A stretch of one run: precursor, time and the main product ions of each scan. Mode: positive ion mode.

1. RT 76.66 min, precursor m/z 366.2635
low, <10% at m/z 199.103; 239.019; 295.194; 306.252; 321.362; 322.344; 324.318; 350.152.
mid, 10-40% at m/z 308.263; 330.243; 349.321.
high, >40% at m/z 348.267.

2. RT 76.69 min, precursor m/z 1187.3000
low, <10% at m/z 517.049; 741.787; 845.053; 895.383; 955.402; 967.260; 1001.188; 1101.297; 1124.254; 1128.316; 1129.306; 1131.300; 1132.350; 1153.046; 1170.206; 1170.907.
mid, 10-40% at m/z 1169.346.
high, >40% at m/z 1187.316.

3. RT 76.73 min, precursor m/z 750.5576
low, <10% at m/z 184.079; 366.370; 385.464; 692.723; 715.760.
mid, 10-40% at m/z 359.292; 361.404; 365.411; 392.398; 609.828; 626.723; 690.664; 707.662; 733.739.
high, >40% at m/z 364.305; 387.422; 390.348; 732.613.

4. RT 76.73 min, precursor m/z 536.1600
low, <10% at m/z 221.084; 223.063; 239.095; 326.965; 341.018.
mid, 10-40% at m/z 167.055; 344.976; 359.028; 417.857; 476.869.
high, >40% at m/z 149.045; 281.051; 299.062; 415.036.

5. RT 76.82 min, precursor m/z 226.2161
low, <10% at m/z 123.102; 168.179; 180.151; 184.216.
mid, 10-40% at m/z 100.134; 141.090; 150.070; 208.221; 209.120.
high, >40% at m/z 166.113; 167.155.

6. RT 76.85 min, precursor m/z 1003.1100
low, <10% at m/z 97.947; 101.890; 207.039; 399.685.
mid, 10-40% at m/z 106.895; 226.768; 408.758; 473.492; 507.918; 622.129; 796.024; 865.136.
high, >40% at m/z 184.073.

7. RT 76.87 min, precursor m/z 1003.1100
low, <10% at m/z 433.374; 572.709; 649.619; 833.053; 849.708; 873.838; 906.208; 914.760; 927.070; 927.896; 930.428; 937.779; 943.057; 957.333.
mid, 10-40% at m/z 758.823; 915.798.
high, >40% at m/z 985.125; 986.246.

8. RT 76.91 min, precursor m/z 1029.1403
low, <10% at m/z 813.078; 840.086; 852.182; 927.068; 936.144.
mid, 10-40% at m/z 969.272; 1011.147.
high, >40% at m/z 1012.268.

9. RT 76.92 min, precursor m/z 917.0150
low, <10% at m/z 282.316; 296.331; 328.357; 338.378; 352.393; 899.002.
mid, 10-40% at m/z 300.326; 356.389.
high, >40% at m/z 917.015.

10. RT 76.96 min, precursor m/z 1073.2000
low, <10% at m/z 644.618; 679.810; 813.029; 817.578; 871.071; 900.113; 1007.712; 1015.659; 1038.084.
mid, 10-40% at m/z 891.001; 924.055; 975.268; 1010.993; 1013.268; 1014.043; 1014.891.
high, >40% at m/z 1055.053; 1056.221.

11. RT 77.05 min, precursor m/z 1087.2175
low, <10% at m/z 594.010; 654.664; 731.950; 817.643; 827.928; 887.557; 989.111; 998.502; 1030.912; 1041.146; 1051.390; 1067.821; 1071.724.
mid, 10-40% at m/z 898.872; 1028.121; 1052.475.
high, >40% at m/z 1069.259; 1070.305.

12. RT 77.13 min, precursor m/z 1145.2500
low, <10% at m/z 413.361; 583.780; 651.032; 703.761; 731.530; 815.809; 939.700.
mid, 10-40% at m/z 834.610; 878.317; 892.700; 900.095; 1073.532; 1085.294; 1097.733; 1101.438; 1129.267.
high, >40% at m/z 1127.113; 1128.217.

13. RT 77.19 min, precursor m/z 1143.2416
low, <10% at m/z 650.696; 740.338; 753.812; 809.852; 836.179; 842.839; 999.401; 1057.123; 1083.443; 1087.359; 1124.665.
mid, 10-40% at m/z 891.482; 1125.313.
high, >40% at m/z 1126.511.

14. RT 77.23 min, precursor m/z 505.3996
mid, 10-40% at m/z 282.133; 349.410; 363.375; 375.422; 415.267; 431.302; 446.345; 459.456; 497.787.
high, >40% at m/z 281.106; 283.174; 417.217; 429.382; 445.515; 447.492; 488.503; 489.265; 496.997.

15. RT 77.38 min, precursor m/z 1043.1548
low, <10% at m/z 100.044; 106.891; 128.979; 155.960; 169.169; 173.939; 261.256; 287.734; 397.086; 416.745; 671.477; 696.684; 820.333; 1009.612; 1038.955.
high, >40% at m/z 184.073; 1043.141.

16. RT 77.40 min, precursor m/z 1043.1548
low, <10% at m/z 449.403; 591.155; 715.885; 797.740; 898.145; 918.060; 986.592; 1009.581; 1014.061; 1024.385.
mid, 10-40% at m/z 789.626; 913.271; 930.392; 983.161; 984.844; 1008.411.
high, >40% at m/z 1025.324; 1026.290.

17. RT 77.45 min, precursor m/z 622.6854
low, <10% at m/z 267.312; 605.909.
high, >40% at m/z 604.802.

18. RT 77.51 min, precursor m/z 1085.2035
low, <10% at m/z 785.026; 912.209; 936.266; 941.775; 953.141; 1013.123; 1026.074; 1032.385; 1037.394; 1054.916.
mid, 10-40% at m/z 969.871; 1025.155; 1027.156; 1049.585; 1050.349; 1053.254.
high, >40% at m/z 1067.487; 1068.383.

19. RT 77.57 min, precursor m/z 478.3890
low, <10% at m/z 164.204; 195.185; 256.281; 308.788; 371.158; 417.427; 432.442; 433.338; 447.123; 453.251.
mid, 10-40% at m/z 404.472; 418.488; 419.410; 420.397; 436.327; 442.432.
high, >40% at m/z 460.336; 461.331.

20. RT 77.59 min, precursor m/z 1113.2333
mid, 10-40% at m/z 679.335; 818.831; 843.426; 867.087; 939.664; 944.584; 950.811; 967.670; 1016.208; 1030.313; 1045.939; 1053.965; 1054.849; 1075.538; 1079.455; 1083.471.
high, >40% at m/z 1095.358; 1096.416.

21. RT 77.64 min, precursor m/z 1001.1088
low, <10% at m/z 381.659; 633.562; 694.614; 718.203; 807.921; 811.006; 815.520; 913.150; 951.726; 964.481; 969.010; 971.230.
mid, 10-40% at m/z 941.078; 941.943; 943.065; 966.391; 984.300.
high, >40% at m/z 983.110.

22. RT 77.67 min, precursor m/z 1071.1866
low, <10% at m/z 804.006; 920.836; 939.437; 985.827; 1010.548; 1011.211; 1012.057; 1035.328; 1055.525; 1061.721.
mid, 10-40% at m/z 1053.055.
high, >40% at m/z 1054.283.

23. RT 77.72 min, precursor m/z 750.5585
low, <10% at m/z 692.879; 707.720; 714.907; 731.868.
mid, 10-40% at m/z 361.338; 392.358; 579.867; 596.012; 596.920; 609.593; 626.784; 690.797; 715.837; 733.682.
high, >40% at m/z 364.361; 387.385; 390.312; 732.744.

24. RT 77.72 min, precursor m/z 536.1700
low, <10% at m/z 223.063; 239.095; 341.018; 417.857; 503.106.
mid, 10-40% at m/z 167.055; 221.084; 344.976; 359.028; 476.870.
high, >40% at m/z 149.045; 281.051; 299.062; 415.036.

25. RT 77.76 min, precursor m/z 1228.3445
mid, 10-40% at m/z 427.177; 639.264; 710.003; 738.771; 757.740; 835.964; 837.288; 894.914; 906.256; 1053.201; 1081.040; 1174.438; 1184.286; 1193.228; 1210.250; 1212.873.
high, >40% at m/z 1211.413; 1212.189.

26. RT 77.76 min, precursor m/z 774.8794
low, <10% at m/z 184.074.
high, >40% at m/z 774.879.

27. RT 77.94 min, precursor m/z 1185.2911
low, <10% at m/z 477.682; 666.020; 826.796; 836.876; 846.868; 943.524; 1071.235; 1083.198; 1100.285; 1125.234; 1127.464; 1129.632; 1149.545; 1153.420.
mid, 10-40% at m/z 1167.346.
high, >40% at m/z 1168.494; 1185.308.

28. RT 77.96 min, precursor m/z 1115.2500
mid, 10-40% at m/z 668.800; 700.869; 746.920; 780.726; 829.513; 923.820; 983.073; 1028.051; 1039.066; 1055.114; 1055.948; 1069.276; 1079.890; 1083.230; 1085.978.
high, >40% at m/z 1057.302; 1097.277; 1098.135.

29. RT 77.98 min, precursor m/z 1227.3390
mid, 10-40% at m/z 522.768; 569.009; 574.760; 760.803; 767.446; 986.723; 1151.466; 1167.339; 1171.392; 1183.352; 1184.122; 1185.940; 1194.883; 1209.067; 1218.290; 1223.187.
high, >40% at m/z 1209.797; 1210.491.

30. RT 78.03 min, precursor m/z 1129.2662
mid, 10-40% at m/z 521.514; 523.345; 748.879; 853.223; 859.801; 922.835; 979.999; 1017.407; 1032.482; 1068.214; 1090.458; 1112.355; 1113.409; 1120.387.
high, >40% at m/z 1069.418; 1094.069; 1097.302; 1111.401.

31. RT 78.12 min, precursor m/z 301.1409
low, <10% at m/z 143.023; 227.185; 229.049; 245.296; 257.204; 260.254; 270.099; 273.243.
mid, 10-40% at m/z 174.986; 199.069; 225.103; 240.298; 241.214; 242.101; 255.221; 259.054; 284.142.
high, >40% at m/z 283.215.

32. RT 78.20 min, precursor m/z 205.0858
low, <10% at m/z 143.168; 147.081; 169.205; 171.154; 177.148.
mid, 10-40% at m/z 109.147; 161.208; 163.187; 164.013; 188.148.
high, >40% at m/z 149.169.

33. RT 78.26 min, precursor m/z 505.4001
low, <10% at m/z 123.043; 282.061; 283.136; 373.349; 419.245; 431.415; 461.368; 463.244; 496.779.
mid, 10-40% at m/z 281.134; 417.258; 445.327; 446.245; 447.415; 469.711; 488.369; 489.174.
high, >40% at m/z 487.457.

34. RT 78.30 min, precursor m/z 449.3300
low, <10% at m/z 100.137; 307.327; 309.290; 361.338; 387.355; 406.422; 407.419; 421.468; 440.167.
mid, 10-40% at m/z 289.065; 308.317; 389.257; 391.389; 432.022; 433.015.
high, >40% at m/z 290.214; 291.210; 431.395.

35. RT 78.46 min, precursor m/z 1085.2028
low, <10% at m/z 893.976; 925.799; 940.057; 1043.287.
mid, 10-40% at m/z 832.839; 928.935; 949.049; 962.978; 970.678; 1002.463; 1022.544; 1025.192; 1026.307; 1049.140; 1050.365; 1075.528.
high, >40% at m/z 1067.157; 1068.233.

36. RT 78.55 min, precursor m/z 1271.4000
mid, 10-40% at m/z 395.443; 680.813; 695.715; 708.650; 710.715; 771.532; 851.065; 864.685; 936.124; 981.049; 1092.289; 1186.661; 1211.459; 1214.719; 1236.046.
high, >40% at m/z 666.825; 1102.800; 1253.533.

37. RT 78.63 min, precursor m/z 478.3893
low, <10% at m/z 393.444; 404.370; 416.389; 417.666; 421.178; 432.513; 433.422; 437.345; 443.374.
mid, 10-40% at m/z 371.246; 418.494; 419.349; 420.405; 442.540; 459.842; 462.318.
high, >40% at m/z 460.514; 461.402.

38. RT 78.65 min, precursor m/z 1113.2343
mid, 10-40% at m/z 615.579; 650.854; 745.053; 814.295; 875.658; 921.716; 954.958; 982.363; 1039.311; 1051.622; 1053.686; 1067.526; 1079.967; 1090.395; 1096.172; 1104.316.
high, >40% at m/z 860.904; 1095.379.

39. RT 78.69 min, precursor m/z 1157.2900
mid, 10-40% at m/z 400.426; 550.970; 626.881; 640.336; 738.789; 777.738; 818.905; 847.813; 898.989; 915.434; 986.244; 1024.246; 1059.191; 1097.213; 1110.348.
high, >40% at m/z 1056.302; 1139.260; 1140.240.

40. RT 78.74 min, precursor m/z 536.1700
low, <10% at m/z 221.084; 239.095; 341.018; 417.857.
mid, 10-40% at m/z 149.045; 167.055; 223.063; 344.976; 359.029; 476.870; 503.107.
high, >40% at m/z 281.051; 299.062; 415.036.

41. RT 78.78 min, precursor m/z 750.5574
low, <10% at m/z 519.928; 714.574.
mid, 10-40% at m/z 359.232; 365.316; 387.424; 392.429; 609.689; 626.744; 666.273; 690.576; 691.623; 692.592; 707.815; 715.470.
high, >40% at m/z 364.359; 390.414; 732.558; 733.516.

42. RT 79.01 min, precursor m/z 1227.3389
low, <10% at m/z 594.356; 666.774; 815.821; 1006.037; 1031.125; 1142.597; 1166.192; 1167.538; 1168.316; 1211.155.
high, >40% at m/z 1210.350.

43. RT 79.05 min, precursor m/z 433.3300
low, <10% at m/z 320.919.
mid, 10-40% at m/z 208.953; 210.950.
high, >40% at m/z 98.984.

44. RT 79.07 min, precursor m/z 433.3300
low, <10% at m/z 149.052; 208.993; 210.984; 293.184; 307.301; 319.019; 321.982; 323.766; 345.250; 373.399.
mid, 10-40% at m/z 127.075; 141.072; 275.138; 289.166; 415.415; 416.361.
high, >40% at m/z 320.934; 323.035.

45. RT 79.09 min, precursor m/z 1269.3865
low, <10% at m/z 723.956; 844.020; 890.115; 1025.286; 1223.583.
mid, 10-40% at m/z 667.619; 708.797; 709.895; 760.189; 935.115; 973.978; 1034.219; 1097.039; 1184.442; 1197.391; 1210.346.
high, >40% at m/z 1251.388; 1252.575.

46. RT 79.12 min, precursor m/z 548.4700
low, <10% at m/z 310.267; 361.271; 463.348; 487.587; 489.450; 491.458; 506.467; 510.023; 512.507.
mid, 10-40% at m/z 362.314; 461.357; 488.387; 490.326; 513.397; 539.738.
high, >40% at m/z 475.442; 530.519; 531.528.

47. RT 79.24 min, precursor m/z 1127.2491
low, <10% at m/z 665.754; 755.426; 815.213; 873.292; 895.761; 940.112; 941.348; 972.913; 1014.292; 1025.423; 1039.235; 1041.367; 1065.343; 1067.262; 1097.921; 1098.545.
mid, 10-40% at m/z 1110.369.
high, >40% at m/z 1109.353.

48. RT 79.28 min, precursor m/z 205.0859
low, <10% at m/z 145.008; 190.238.
mid, 10-40% at m/z 147.116; 159.127; 164.020; 187.206; 188.111.
high, >40% at m/z 149.064.

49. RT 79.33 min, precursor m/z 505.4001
low, <10% at m/z 223.155; 281.145; 283.140; 299.233; 331.276; 417.203; 420.474; 431.249; 445.376; 463.341; 470.512; 489.167; 497.494.
mid, 10-40% at m/z 282.098; 469.514; 488.347; 496.884.
high, >40% at m/z 487.494.

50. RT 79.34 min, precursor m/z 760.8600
high, >40% at m/z 184.073; 760.862.

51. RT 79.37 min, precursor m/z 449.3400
low, <10% at m/z 99.111; 307.254; 309.251; 375.298; 393.075; 413.457.
mid, 10-40% at m/z 141.036; 142.153; 143.153; 289.135; 308.301; 389.372; 391.331; 432.241; 433.129.
high, >40% at m/z 290.183; 291.206; 431.374.

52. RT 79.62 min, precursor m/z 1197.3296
low, <10% at m/z 837.856; 916.066; 927.344; 1037.075; 1053.267; 1122.111.
mid, 10-40% at m/z 614.916; 790.810; 843.399; 925.040; 1033.911; 1113.376; 1151.801; 1155.901; 1161.369.
high, >40% at m/z 1137.333; 1179.332; 1180.265.

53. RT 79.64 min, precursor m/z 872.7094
low, <10% at m/z 574.833; 575.667; 577.736; 616.735; 787.780; 814.685; 815.906; 830.755; 837.230; 837.880.
mid, 10-40% at m/z 687.858; 785.455; 812.854; 813.837; 855.922.
high, >40% at m/z 184.033; 854.947.

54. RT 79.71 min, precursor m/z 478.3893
low, <10% at m/z 182.072; 337.309; 370.434; 371.309; 376.294; 391.464; 404.208; 436.360; 437.301; 462.437; 470.518.
mid, 10-40% at m/z 393.205; 418.507; 420.040; 421.186; 442.677.
high, >40% at m/z 460.439; 461.335.

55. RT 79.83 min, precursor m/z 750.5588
low, <10% at m/z 365.433; 605.112; 663.779; 707.689; 715.959; 741.654.
mid, 10-40% at m/z 359.388; 387.464; 392.387; 626.683; 665.493; 690.741; 692.703; 715.168.
high, >40% at m/z 364.320; 390.427; 732.713; 733.656.

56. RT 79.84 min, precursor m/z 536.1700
low, <10% at m/z 221.084; 239.094; 341.017; 503.106.
mid, 10-40% at m/z 167.055; 223.063; 344.976; 359.028; 417.857; 476.870.
high, >40% at m/z 149.045; 281.051; 299.061; 415.036.

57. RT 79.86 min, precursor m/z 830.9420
low, <10% at m/z 184.073.
high, >40% at m/z 830.940.

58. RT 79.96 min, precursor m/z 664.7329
mid, 10-40% at m/z 552.419; 607.529; 647.868.
high, >40% at m/z 608.507; 646.867.

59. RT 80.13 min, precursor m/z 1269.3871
low, <10% at m/z 607.923; 787.137; 919.224; 921.712; 1021.975; 1045.152; 1206.482; 1226.106; 1245.181.
mid, 10-40% at m/z 640.485; 681.014; 692.529; 1099.270; 1149.168; 1155.958; 1209.623; 1251.285.
high, >40% at m/z 1252.604.

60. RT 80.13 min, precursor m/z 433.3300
low, <10% at m/z 212.947; 320.919; 322.916.
mid, 10-40% at m/z 208.953; 210.950.
high, >40% at m/z 98.984.

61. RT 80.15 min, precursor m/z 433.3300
low, <10% at m/z 148.983; 208.925; 293.228; 307.245; 321.977; 345.128; 373.199; 375.313.
mid, 10-40% at m/z 127.059; 141.113; 210.951; 275.142; 289.131; 318.913; 415.266; 416.272.
high, >40% at m/z 320.911; 322.914.

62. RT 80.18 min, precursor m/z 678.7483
low, <10% at m/z 323.381; 535.363; 618.743.
mid, 10-40% at m/z 662.685.
high, >40% at m/z 660.976; 661.692.

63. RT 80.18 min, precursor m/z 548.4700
high, >40% at m/z 95.085; 108.860; 109.102; 111.118; 122.963; 133.085; 158.154; 167.049; 242.750; 263.944; 264.264; 283.848; 298.677; 300.186; 385.841; 490.322; 512.752; 516.379.

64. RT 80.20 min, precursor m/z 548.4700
low, <10% at m/z 305.109; 460.505; 461.356; 471.507; 487.696; 491.382; 502.828; 503.440; 504.593; 539.325; 540.314.
mid, 10-40% at m/z 488.583; 489.356; 490.337; 513.486.
high, >40% at m/z 475.493; 530.444; 531.437.

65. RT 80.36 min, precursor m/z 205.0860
mid, 10-40% at m/z 109.149; 121.146; 135.053; 159.143; 161.198; 163.980; 187.979.
high, >40% at m/z 149.136; 187.082.

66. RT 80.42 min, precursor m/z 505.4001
low, <10% at m/z 361.105; 420.184; 421.303; 443.403; 446.291; 448.548; 463.468; 469.536.
mid, 10-40% at m/z 281.157; 283.129; 417.353; 431.346; 445.394; 447.414; 470.374; 488.429; 496.703.
high, >40% at m/z 487.504.

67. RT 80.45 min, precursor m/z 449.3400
low, <10% at m/z 86.114; 99.117; 349.399; 361.254; 391.461; 393.125; 413.467.
mid, 10-40% at m/z 141.116; 142.132; 289.278; 308.311; 309.368; 389.477; 432.215; 433.247.
high, >40% at m/z 290.206; 291.232; 431.439.

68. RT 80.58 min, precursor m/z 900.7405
low, <10% at m/z 566.484; 616.758; 782.733; 788.982; 812.953; 815.772; 864.945; 882.185.
mid, 10-40% at m/z 601.687; 603.675; 636.632; 757.476; 840.990; 841.786; 843.018.
high, >40% at m/z 184.002; 882.990; 883.972.

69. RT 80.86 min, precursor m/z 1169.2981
low, <10% at m/z 554.708; 661.030; 839.052; 857.088; 868.720; 970.245; 974.255; 987.518; 1105.976; 1115.374; 1123.422; 1133.548; 1139.678; 1152.305.
mid, 10-40% at m/z 1109.533; 1130.583; 1151.425.
high, >40% at m/z 1169.287.

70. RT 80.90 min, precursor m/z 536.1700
low, <10% at m/z 221.084; 223.063; 239.095; 341.017; 417.857; 503.107.
mid, 10-40% at m/z 167.055; 344.976; 359.028; 476.870.
high, >40% at m/z 149.045; 281.051; 299.062; 415.036.

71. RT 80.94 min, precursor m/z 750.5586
mid, 10-40% at m/z 361.299; 365.349; 390.404; 609.727; 662.256; 663.740; 690.572; 692.785; 693.477; 707.791; 715.503; 732.151; 733.739.
high, >40% at m/z 364.354; 387.125; 392.342; 626.752; 732.816.

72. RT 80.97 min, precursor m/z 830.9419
mid, 10-40% at m/z 184.073.
high, >40% at m/z 830.941.

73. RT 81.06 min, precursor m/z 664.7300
mid, 10-40% at m/z 552.447; 607.602; 647.879.
high, >40% at m/z 608.542; 646.887.

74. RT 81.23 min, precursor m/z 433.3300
low, <10% at m/z 320.919.
mid, 10-40% at m/z 208.953; 210.950.
high, >40% at m/z 98.984.

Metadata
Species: Homo sapiens
Instrument: LTQ Orbitrap Velos
Study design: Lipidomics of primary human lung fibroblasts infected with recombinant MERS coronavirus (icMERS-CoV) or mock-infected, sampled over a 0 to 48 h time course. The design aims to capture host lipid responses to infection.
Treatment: mock infection (control)
Material: primary lung fibroblasts
Method: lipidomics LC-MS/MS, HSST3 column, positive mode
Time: 48 h
Dataset: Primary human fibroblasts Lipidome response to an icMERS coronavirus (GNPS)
